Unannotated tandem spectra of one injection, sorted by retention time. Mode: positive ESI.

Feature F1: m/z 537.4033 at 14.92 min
197.102|0.156
213.032|0.078
253.187|0.046
255.114|1.000
256.181|0.111
267.089|0.029
283.214|0.047
284.334|0.034
296.312|0.065
395.144|0.028
405.182|0.028
424.323|0.035
437.224|0.027
447.466|0.036
453.204|0.027
476.259|0.036
491.084|0.078
491.435|0.046
492.288|0.034
493.016|0.033
497.222|0.135
517.343|0.039
517.887|0.039
518.374|0.130
519.376|0.166
520.378|0.039
521.484|0.153
526.839|0.027

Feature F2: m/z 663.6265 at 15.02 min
255.167|0.044
269.318|0.036
283.248|0.189
284.176|0.027
297.368|0.039
406.149|0.033
459.178|0.024
489.383|0.081
490.351|0.077
495.309|0.335
496.241|0.164
543.363|0.095
544.293|0.024
545.331|0.034
549.227|0.028
551.299|0.975
551.890|0.033
552.270|0.376
553.231|0.036
599.221|0.026
607.312|1.000
607.650|0.046
608.305|0.343
609.396|0.030
645.321|0.028
646.420|0.033
647.387|0.044
649.336|0.026

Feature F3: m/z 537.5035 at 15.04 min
197.082|0.186
238.942|0.155
255.106|1.000
279.093|0.182
283.177|0.384
322.022|0.199
327.192|0.177
376.241|0.249
401.076|0.180
401.372|0.545
402.286|0.154
469.317|0.153
477.329|0.263
491.280|0.803
492.050|0.220
493.280|0.273
502.405|0.214
502.966|0.149
508.400|0.155
518.404|0.281
518.574|0.219
519.152|0.922
519.383|0.808
520.023|0.280
520.336|0.450
521.410|0.532
522.446|0.418
527.745|0.171

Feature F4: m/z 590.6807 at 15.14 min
174.915|0.016
233.098|0.024
255.239|0.037
256.204|0.021
258.991|0.012
283.169|0.018
323.318|1.000
324.320|0.276
325.204|0.017
355.365|0.011
363.293|0.051
365.335|0.018
381.389|0.037
439.391|0.013
463.398|0.016
479.378|0.029
571.227|0.014
572.057|0.028
572.630|0.100
573.283|0.824
573.923|0.067
574.278|0.189
574.407|0.021
575.178|0.031

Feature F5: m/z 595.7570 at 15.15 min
239.152|0.013
247.022|0.014
255.119|0.273
256.153|0.027
257.300|0.018
271.131|0.157
272.122|0.032
273.160|0.016
274.115|0.015
297.224|0.013
311.245|0.020
312.166|0.021
313.200|1.000
314.208|0.125
327.206|0.023
357.179|0.013
428.786|0.021
438.303|0.019
495.180|0.013
533.406|0.014
551.293|0.021
560.445|0.016
561.449|0.013
576.900|0.017
577.367|0.055
578.431|0.025
579.353|0.102
585.214|0.013

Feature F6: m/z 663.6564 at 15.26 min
283.263|0.018
405.201|0.016
489.379|0.030
495.282|0.284
496.272|0.152
497.313|0.032
551.297|0.945
552.262|0.389
553.283|0.032
607.325|1.000
607.702|0.025
608.310|0.243
609.359|0.024

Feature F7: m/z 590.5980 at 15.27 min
233.044|0.021
241.172|0.023
255.206|0.158
256.071|0.022
283.298|0.079
284.263|0.056
291.280|0.038
292.172|0.033
298.294|0.033
323.278|1.000
324.303|0.246
325.243|0.023
333.168|0.020
433.304|0.027
461.263|0.025
479.204|0.027
479.421|0.032
497.170|0.034
541.334|0.025
571.518|0.022
571.959|0.045
572.376|0.083
572.645|0.057
573.305|0.956
573.738|0.040
573.926|0.035
574.297|0.302
575.056|0.115

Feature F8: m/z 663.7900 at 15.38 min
495.292|0.257
496.286|0.187
497.285|0.049
551.315|0.979
552.277|0.327
553.290|0.078
607.345|1.000
608.294|0.248
609.352|0.026

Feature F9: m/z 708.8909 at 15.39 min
551.295|0.027
552.348|0.035
553.225|0.018
607.302|0.280
607.607|0.016
608.321|0.216
609.356|0.062
663.399|1.000
664.405|0.319
664.978|0.017
665.488|0.044
707.379|0.011

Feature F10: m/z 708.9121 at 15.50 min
551.298|0.038
552.314|0.045
553.281|0.011
607.354|0.332
608.339|0.224
609.396|0.038
663.391|1.000
663.909|0.034
664.361|0.372
665.354|0.047

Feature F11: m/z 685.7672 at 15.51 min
270.209|0.400
328.087|0.300
356.928|0.241
359.397|0.714
359.960|0.436
367.022|0.160
371.084|0.154
375.178|0.303
377.274|0.368
383.214|1.000
411.428|0.554
429.003|0.959
443.803|0.340
459.303|0.705
463.245|0.198
515.491|0.158
516.156|0.963
573.459|0.224
579.397|0.336
612.147|0.284
623.540|0.291
643.379|0.442
650.215|0.296
656.429|0.191
666.834|0.444
667.522|0.178
668.179|0.398
678.554|0.200

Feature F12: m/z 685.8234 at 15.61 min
243.986|0.363
307.202|0.353
311.308|0.206
354.995|0.180
355.890|0.141
387.224|0.226
393.179|0.137
407.073|0.224
429.106|0.732
429.477|0.185
430.008|0.401
431.034|0.308
515.357|0.289
542.053|0.269
554.712|0.139
591.244|0.146
615.430|0.380
616.577|0.175
617.339|0.122
629.584|0.165
634.397|0.123
642.327|0.164
666.505|0.163
668.311|1.000
669.332|0.508
670.364|0.171
671.430|0.252
677.393|0.135

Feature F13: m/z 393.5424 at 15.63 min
173.105|0.043
195.083|0.070
196.116|0.031
199.080|0.078
201.125|0.029
209.209|0.045
211.120|0.046
225.129|0.030
235.077|0.029
251.164|0.130
265.155|0.032
267.153|0.215
268.147|1.000
269.172|0.354
270.206|0.063
281.185|0.037
283.146|0.030
292.214|0.028
297.195|0.033
309.136|0.036
323.250|0.029
335.271|0.142
336.271|0.039
349.233|0.050
375.297|0.171
376.324|0.035
376.885|0.046
377.282|0.584

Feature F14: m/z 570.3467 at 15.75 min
177.061|0.178
221.132|0.056
265.156|0.032
269.101|0.033
271.133|0.037
283.236|0.060
284.308|0.033
297.192|0.029
315.145|0.051
327.201|0.051
371.197|1.000
372.162|0.112
409.344|0.026
441.307|0.027
465.366|0.049
510.474|0.026
523.316|0.072
526.169|0.026
533.393|0.100
534.386|0.069
535.263|0.027
550.451|0.049
551.380|0.129
552.271|0.057
552.470|0.072
553.342|0.685
554.149|0.064
554.389|0.170

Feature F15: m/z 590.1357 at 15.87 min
195.063|0.066
227.132|0.085
255.239|1.000
256.276|0.135
269.250|0.230
283.264|0.783
284.272|0.229
285.258|0.061
291.187|0.119
297.333|0.223
315.046|0.110
323.273|0.122
389.326|0.076
441.227|0.055
447.229|0.103
448.267|0.052
529.326|0.054
530.169|0.055
543.298|0.066
553.295|0.097
570.733|0.152
571.311|0.828
572.354|0.294
572.768|0.075
573.311|0.527
574.222|0.077
575.073|0.080
588.335|0.242

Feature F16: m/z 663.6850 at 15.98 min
291.175|0.010
336.174|0.015
368.116|0.013
440.290|0.013
461.442|0.011
489.291|0.010
495.252|0.281
496.246|0.162
497.224|0.046
543.408|0.018
544.515|0.012
549.226|0.012
551.310|0.859
551.775|0.013
552.266|0.394
552.861|0.031
553.291|0.029
591.366|0.013
591.838|0.012
596.317|0.011
607.300|1.000
607.830|0.043
608.313|0.293
609.412|0.014
646.189|0.011
647.311|0.023
650.917|0.012

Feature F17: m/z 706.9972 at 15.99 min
307.054|0.068
311.332|0.061
316.986|0.051
323.326|0.312
324.357|0.079
363.245|0.053
377.359|0.364
378.384|0.154
393.294|0.102
445.011|0.047
551.300|0.293
563.265|0.063
563.519|0.068
564.391|0.145
564.548|0.133
587.285|0.082
607.329|0.854
639.483|0.499
640.419|0.082
651.428|0.046
663.401|1.000
688.009|0.062
688.858|0.068
689.377|0.218
690.286|0.063
691.384|0.046
693.618|0.058
701.485|0.048

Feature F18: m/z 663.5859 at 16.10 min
233.131|0.016
243.116|0.015
255.216|0.016
297.302|0.033
311.354|0.026
380.058|0.017
393.241|0.012
463.399|0.013
479.274|0.015
495.248|0.234
496.280|0.190
497.230|0.024
519.531|0.012
543.187|0.016
543.417|0.045
551.290|0.831
551.737|0.030
552.286|0.330
553.363|0.045
554.122|0.019
607.311|1.000
607.804|0.014
608.371|0.263
609.291|0.022
643.745|0.012
647.091|0.014
650.493|0.032
651.062|0.031

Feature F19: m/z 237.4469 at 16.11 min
102.106|0.019
108.066|0.046
118.075|1.000
149.955|0.040
158.964|0.013
162.967|0.017
165.115|0.012
175.194|0.034
177.040|0.116
177.974|0.018
191.027|0.013
195.006|0.154
219.024|0.029
219.146|0.012

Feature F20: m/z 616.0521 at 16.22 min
176.956|0.027
219.176|0.052
221.104|0.040
253.167|0.050
256.837|0.028
267.196|0.046
281.244|1.000
282.246|0.159
283.303|0.096
307.253|0.025
309.294|0.306
310.221|0.077
311.303|0.083
327.170|0.025
353.233|0.028
356.967|0.036
371.240|0.042
415.171|0.576
416.204|0.088
417.335|0.026
596.402|0.047
597.331|0.519
597.587|0.057
597.834|0.041
598.262|0.116
598.463|0.056
599.037|0.027
599.380|0.095

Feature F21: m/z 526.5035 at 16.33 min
177.102|0.034
221.050|0.030
227.168|0.022
239.083|0.020
241.159|0.016
243.146|0.014
265.101|0.017
270.274|0.029
277.203|0.020
283.206|0.098
284.281|0.024
315.087|0.022
325.807|0.022
327.161|0.847
328.117|0.121
333.174|0.012
382.960|0.015
467.397|0.015
480.349|0.025
481.277|0.020
491.365|0.021
493.241|0.014
507.290|0.020
508.443|0.059
509.299|1.000
510.239|0.229
510.386|0.045
511.374|0.027

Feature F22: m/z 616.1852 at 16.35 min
177.089|0.032
221.137|0.038
265.106|0.039
267.238|0.034
281.245|0.425
283.297|0.130
291.995|0.035
309.254|0.448
310.334|0.078
311.328|0.097
323.347|0.041
327.163|0.041
328.241|0.028
357.036|0.045
371.168|0.055
397.134|0.034
409.209|0.029
415.195|0.722
416.208|0.148
509.380|0.037
553.391|0.045
581.453|0.036
596.447|0.063
596.789|0.107
597.338|1.000
598.390|0.217
599.392|0.152
600.192|0.041

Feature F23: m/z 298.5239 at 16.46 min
109.084|0.394
132.988|0.104
141.021|0.057
147.083|0.098
154.116|0.676
175.020|0.072
176.893|0.054
177.085|0.464
183.964|0.146
192.178|0.198
195.143|0.595
196.147|0.210
219.240|0.150
221.084|0.182
227.111|0.046
237.084|0.451
238.147|0.198
253.190|1.000
254.053|0.418
254.246|0.258
262.209|0.328
263.252|0.456
269.116|0.423
270.147|0.062
279.024|0.682
279.230|0.599
280.183|0.245
281.241|0.295

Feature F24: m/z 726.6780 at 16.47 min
251.116|0.011
413.330|0.050
528.352|0.017
543.354|0.034
544.381|0.017
545.348|0.030
546.310|0.011
547.190|0.021
547.383|0.013
548.322|0.011
560.759|0.011
561.315|0.078
562.334|0.013
663.408|0.049
664.318|0.022
680.631|0.010
681.356|1.000
681.545|0.104
682.380|0.333

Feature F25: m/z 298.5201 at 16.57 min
149.147|0.406
175.168|0.023
184.146|0.165
191.020|0.074
191.245|0.137
224.083|0.137
228.834|0.303
242.240|0.224
245.272|0.458
251.240|0.225
252.795|0.196
253.262|0.618
254.209|0.328
263.128|1.000
268.297|0.610
270.220|0.786
279.220|0.306
281.178|0.237

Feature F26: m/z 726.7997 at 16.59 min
251.209|0.020
273.100|0.021
277.091|0.018
309.147|0.020
347.219|0.019
348.691|0.018
411.322|0.017
413.332|0.041
429.066|0.026
463.229|0.021
544.271|0.025
545.222|0.030
546.311|0.019
547.435|0.055
548.338|0.019
560.349|0.020
561.400|0.051
663.125|0.049
663.449|0.041
664.382|0.063
667.649|0.018
681.019|0.102
681.428|1.000
682.410|0.366
683.373|0.022
701.834|0.019
707.413|0.026
724.521|0.018

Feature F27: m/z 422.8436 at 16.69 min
120.124|0.017
133.160|0.022
134.115|0.249
135.162|0.031
148.134|0.094
149.155|0.011
162.191|0.014
223.158|0.015
239.127|0.051
296.219|0.049
322.270|0.081
323.263|0.020
324.206|0.010
336.255|1.000
337.278|0.312
338.252|0.059
350.290|0.097
351.264|0.034
352.315|0.016
364.283|0.014
377.255|0.051
378.260|0.015
379.299|0.014
404.310|0.017
404.922|0.027
405.308|0.120
406.287|0.018
407.254|0.099

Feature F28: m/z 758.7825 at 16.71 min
266.982|0.376
268.009|0.078
268.961|0.327
283.010|0.167
298.987|0.479
300.004|0.141
300.332|0.110
300.925|0.087
301.939|0.092
302.203|0.059
302.736|0.100
324.020|0.172
324.250|0.171
324.944|0.068
355.055|0.240
356.018|0.136
358.969|0.099
360.380|0.059
374.908|0.090
414.980|0.376
416.004|0.280
429.033|1.000
430.048|0.243
431.021|0.165
502.965|0.889
503.995|0.208
504.983|0.092
738.564|0.057

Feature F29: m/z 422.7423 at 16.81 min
120.070|0.016
133.122|0.015
134.154|0.110
148.099|0.095
149.159|0.015
162.083|0.021
195.076|0.013
239.140|0.068
296.274|0.036
303.306|0.017
308.201|0.013
321.094|0.016
322.249|0.107
323.231|0.030
336.229|1.000
337.259|0.292
338.360|0.035
350.326|0.069
351.256|0.053
352.250|0.022
364.206|0.030
365.330|0.020
376.324|0.012
377.355|0.034
405.343|0.126
406.472|0.019
407.010|0.023
407.304|0.066

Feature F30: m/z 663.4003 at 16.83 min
232.816|0.025
269.214|0.023
283.262|0.022
367.240|0.019
379.122|0.018
405.280|0.058
406.248|0.021
489.380|0.036
495.293|0.292
496.229|0.150
517.365|0.022
543.423|0.022
544.412|0.029
549.258|0.043
551.251|0.897
551.760|0.031
552.304|0.285
607.300|1.000
608.319|0.345
616.287|0.024
618.573|0.017
643.326|0.032
645.275|0.017
647.353|0.022
649.804|0.029
650.751|0.049
651.029|0.022
652.416|0.019

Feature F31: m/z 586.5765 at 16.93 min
281.257|0.017
474.311|0.724
475.342|0.298
476.278|0.052
530.348|1.000
531.336|0.271
532.329|0.034

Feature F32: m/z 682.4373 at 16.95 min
233.158|1.000
269.231|0.494
292.020|0.519
349.005|0.817
360.813|0.405
373.687|0.522
421.303|0.399
424.380|0.423
425.297|0.382
465.188|0.489
482.247|0.781
482.734|0.369
482.979|0.392
505.310|0.648
541.334|0.631
563.226|0.508
567.334|0.398
597.772|0.383
598.458|0.377
606.271|0.557
616.213|0.470
657.271|0.529
663.343|0.446
666.707|0.371
670.021|0.792
672.415|0.385
674.410|0.462
680.361|0.549

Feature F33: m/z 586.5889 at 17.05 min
269.199|0.017
281.256|0.131
283.201|0.057
297.222|0.020
311.205|0.021
315.017|0.021
335.086|0.016
371.176|0.058
372.212|0.050
473.250|0.044
474.333|0.854
475.332|0.327
476.357|0.044
487.252|0.022
530.317|1.000
531.289|0.240
532.316|0.038
540.553|0.021
541.268|0.019
552.375|0.016
568.071|0.017
568.271|0.050
568.453|0.025
569.302|0.060
569.595|0.020
570.226|0.019
570.509|0.015
577.084|0.016

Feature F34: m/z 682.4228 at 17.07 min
233.150|0.776
291.109|0.324
296.174|0.302
308.343|0.343
308.973|0.303
367.281|0.321
389.173|0.303
429.030|0.350
445.275|0.307
483.124|0.433
490.585|0.312
531.338|0.335
540.326|0.309
542.244|0.393
557.203|0.292
589.849|0.291
594.174|0.389
598.331|0.531
626.678|0.481
656.873|0.700
658.742|0.372
663.318|0.343
664.305|0.509
669.086|0.352
670.161|1.000
670.398|0.439
672.456|0.339
674.429|0.367

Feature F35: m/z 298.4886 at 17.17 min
109.115|0.119
133.021|0.299
134.146|0.143
151.053|0.200
162.803|0.192
175.028|0.658
195.115|0.069
199.084|0.089
200.177|0.096
204.176|0.117
221.272|0.136
225.053|0.347
236.821|0.130
237.272|0.792
241.178|0.232
243.271|0.102
245.271|0.159
251.146|0.492
252.835|0.429
253.129|0.468
262.977|0.613
268.265|0.354
269.272|0.286
278.209|0.209
279.152|0.748
280.106|1.000
281.241|0.627
296.272|0.249

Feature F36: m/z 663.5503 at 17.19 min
233.126|0.015
269.302|0.036
283.267|0.017
297.327|0.018
367.229|0.015
398.280|0.021
405.189|0.025
419.791|0.021
425.178|0.016
432.493|0.015
476.866|0.014
489.269|0.033
491.354|0.020
495.282|0.366
496.268|0.207
497.218|0.028
543.336|0.027
549.375|0.038
551.279|0.940
551.774|0.026
552.302|0.292
552.791|0.023
553.389|0.040
607.346|1.000
608.373|0.255
645.303|0.027
650.933|0.024
661.431|0.015

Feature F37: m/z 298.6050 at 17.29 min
107.085|0.252
111.048|0.070
123.103|0.132
132.984|0.126
134.022|0.290
148.017|0.078
179.147|0.455
181.053|1.000
183.074|0.049
198.022|0.506
199.209|0.373
208.770|0.179
219.258|0.762
221.267|0.076
238.272|0.328
239.028|0.879
242.271|0.119
245.178|0.137
250.760|0.020
251.028|0.417
251.208|0.388
252.864|0.166
254.083|0.125
255.729|0.044
268.230|0.029
279.241|0.155
280.700|0.101
282.177|0.241

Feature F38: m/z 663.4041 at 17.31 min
233.110|0.027
283.241|0.030
336.084|0.016
349.188|0.011
386.203|0.015
489.348|0.022
495.244|0.396
495.721|0.023
496.242|0.187
540.398|0.014
543.359|0.043
551.268|0.908
551.905|0.012
552.272|0.301
552.738|0.014
559.318|0.015
561.272|0.015
564.857|0.012
571.116|0.014
579.866|0.013
588.585|0.016
607.322|1.000
607.771|0.024
608.320|0.271
611.929|0.021
618.303|0.015
647.168|0.014
647.421|0.014

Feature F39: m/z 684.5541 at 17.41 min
266.976|0.022
268.975|0.051
270.906|0.017
304.862|0.016
324.958|0.037
325.984|0.017
342.972|0.025
355.033|0.236
356.032|0.059
357.046|0.033
358.911|0.054
359.328|0.022
359.868|0.050
360.361|0.025
360.878|0.015
362.004|0.023
374.460|0.016
374.895|0.014
375.164|0.044
392.934|0.019
393.351|0.024
429.037|1.000
430.023|0.243
431.026|0.160
445.219|0.024
664.433|0.014
666.453|0.016
666.802|0.015

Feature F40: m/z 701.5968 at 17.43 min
233.160|0.827
251.076|0.429
268.926|0.341
291.014|0.390
298.868|0.313
309.157|0.345
315.959|0.273
349.177|0.291
355.044|1.000
356.101|0.518
357.084|0.350
365.713|0.403
371.107|0.322
386.411|0.286
407.132|0.291
428.904|0.274
444.933|0.618
455.282|0.401
523.156|0.314
540.349|0.287
631.678|0.329
656.401|0.294
657.034|0.291
674.430|0.637
679.416|0.384
683.452|0.307
685.502|0.293
689.605|0.427

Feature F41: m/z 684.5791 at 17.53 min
268.942|0.048
269.985|0.021
284.965|0.033
295.112|0.016
324.967|0.046
325.972|0.017
343.011|0.016
355.029|0.198
355.995|0.057
357.078|0.028
358.981|0.072
359.441|0.014
359.913|0.037
360.149|0.018
360.419|0.027
360.972|0.026
361.801|0.019
362.863|0.023
374.975|0.019
393.466|0.032
393.843|0.028
428.303|0.022
429.030|1.000
430.022|0.283
430.767|0.017
431.035|0.119
445.043|0.015
668.351|0.027

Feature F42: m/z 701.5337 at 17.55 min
233.035|0.922
290.948|0.727
291.209|0.338
309.145|0.389
321.243|0.691
348.964|0.369
355.055|0.404
371.023|0.344
407.172|0.650
416.749|0.364
425.242|0.791
445.195|1.000
447.271|0.388
459.283|0.472
474.777|0.380
483.283|0.824
509.151|0.338
559.418|0.562
568.774|0.464
598.422|0.475
602.317|0.400
629.140|0.347
635.402|0.421
657.222|0.769
665.480|0.525
675.427|0.379
683.399|0.695
684.427|0.392

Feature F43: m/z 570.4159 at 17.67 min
177.198|0.037
221.072|0.061
265.095|0.052
271.281|0.039
283.110|0.066
284.218|0.033
297.323|0.042
307.263|0.038
315.152|0.036
316.242|0.039
353.204|0.048
371.184|1.000
372.201|0.094
383.252|0.029
386.748|0.033
400.728|0.031
524.541|0.051
524.796|0.031
529.222|0.036
535.326|0.031
545.992|0.030
551.296|0.034
552.760|0.047
553.309|0.777
553.963|0.057
554.397|0.158
555.283|0.052
561.297|0.043

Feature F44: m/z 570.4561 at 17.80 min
177.110|0.078
221.036|0.045
271.236|0.033
309.124|0.043
315.274|0.046
327.093|0.057
370.719|0.078
371.173|1.000
372.197|0.156
402.796|0.032
513.266|0.038
518.945|0.033
524.823|0.036
528.819|0.041
540.589|0.035
541.547|0.033
545.784|0.031
550.765|0.056
551.451|0.056
552.107|0.040
552.387|0.098
553.339|0.935
553.850|0.038
554.248|0.154
554.474|0.043
560.575|0.043
561.601|0.037
568.476|0.050

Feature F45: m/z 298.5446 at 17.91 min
159.081|0.675
163.866|0.440
177.148|0.248
177.991|0.512
185.960|0.615
213.241|0.458
219.085|0.328
231.099|0.290
239.084|0.995
243.025|0.261
250.772|0.484
252.790|0.439
257.844|0.339
261.053|0.278
262.303|0.574
263.110|1.000
266.741|0.330
269.229|0.299
273.807|0.447
275.793|0.474
277.334|0.322
278.250|0.455
279.047|0.944
279.784|0.325
280.265|0.668
281.110|0.560
283.868|0.364
292.834|0.292

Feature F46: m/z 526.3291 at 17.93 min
226.271|0.046
283.154|0.058
315.147|0.053
327.182|0.899
328.200|0.103
378.784|0.044
386.732|0.056
388.727|0.044
447.247|0.111
483.419|0.050
484.110|0.045
484.494|0.043
485.576|0.062
486.066|0.042
502.766|0.051
503.900|0.070
504.316|0.053
504.995|0.059
506.430|0.081
507.083|0.081
507.444|0.115
508.347|0.063
508.935|0.138
509.276|1.000
509.860|0.043
510.279|0.326
511.037|0.038
511.339|0.075

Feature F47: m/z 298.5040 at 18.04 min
107.083|0.220
133.047|0.362
157.125|0.306
181.990|0.364
186.012|0.877
187.033|0.904
200.147|0.532
220.022|0.286
241.190|0.217
251.897|0.187
252.829|0.547
256.897|0.240
274.819|0.493
275.761|0.854
277.772|0.375
280.164|1.000
280.802|0.186
281.049|0.409
281.802|0.203
283.965|0.185
288.839|0.247

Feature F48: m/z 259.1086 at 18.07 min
108.070|0.194
132.084|0.079
144.083|0.069
158.146|0.104
172.866|0.052
173.966|1.000
175.115|0.041
183.146|0.034
186.928|0.043
207.065|0.053
211.084|0.039
215.834|0.051
230.216|0.142
233.788|0.291
234.825|0.113
235.814|0.258
238.193|0.120
239.048|0.189
239.818|0.129
240.088|0.137
240.250|0.298
241.155|0.198
241.838|0.084

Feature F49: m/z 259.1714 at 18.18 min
121.022|0.051
121.952|0.042
123.097|0.045
158.163|0.090
167.928|0.033
173.975|1.000
182.084|0.083
187.052|0.065
213.115|0.082
216.924|0.043
230.169|0.223
233.827|0.119
234.920|0.042
235.793|0.388
236.857|0.146
238.967|0.116
239.883|0.062
240.196|0.195
240.872|0.053
240.993|0.034
241.836|0.136
257.184|0.098

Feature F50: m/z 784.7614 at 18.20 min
513.584|0.492
611.374|0.520
615.605|0.267
630.959|0.261
645.991|0.249
672.510|0.264
683.414|0.601
684.546|0.281
685.502|0.242
685.703|0.373
705.586|0.321
705.840|0.276
721.357|0.260
736.261|0.441
736.545|0.501
736.920|0.253
737.340|1.000
737.696|0.277
738.383|0.684
739.421|0.418
742.302|0.415
758.369|0.264
762.899|0.230
765.694|0.552
766.346|0.456
766.682|0.307
767.712|0.303
782.530|0.376

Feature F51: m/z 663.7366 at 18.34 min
336.168|0.042
495.243|0.244
496.184|0.099
497.189|0.045
515.674|0.042
543.371|0.832
544.401|0.368
545.399|0.061
549.177|0.043
551.296|0.919
552.250|0.323
553.314|0.078
563.625|0.053
571.698|0.039
575.262|0.049
584.317|0.057
590.400|0.049
604.603|0.086
607.276|1.000
607.522|0.097
608.314|0.284
616.588|0.072
617.597|0.052
639.235|0.046
645.970|0.041
648.382|0.048
653.426|0.043
654.463|0.062

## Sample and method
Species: Fungi
Mass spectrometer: amaZon X
Preparation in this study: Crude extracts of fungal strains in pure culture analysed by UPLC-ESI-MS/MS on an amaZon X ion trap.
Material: crude extract of pure fungal culture
Method: UPLC-ESI-MS/MS, amaZon X
Setting: root endosphere isolate
Study: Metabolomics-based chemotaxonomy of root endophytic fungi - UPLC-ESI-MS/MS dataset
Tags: Endophytes, Fungi
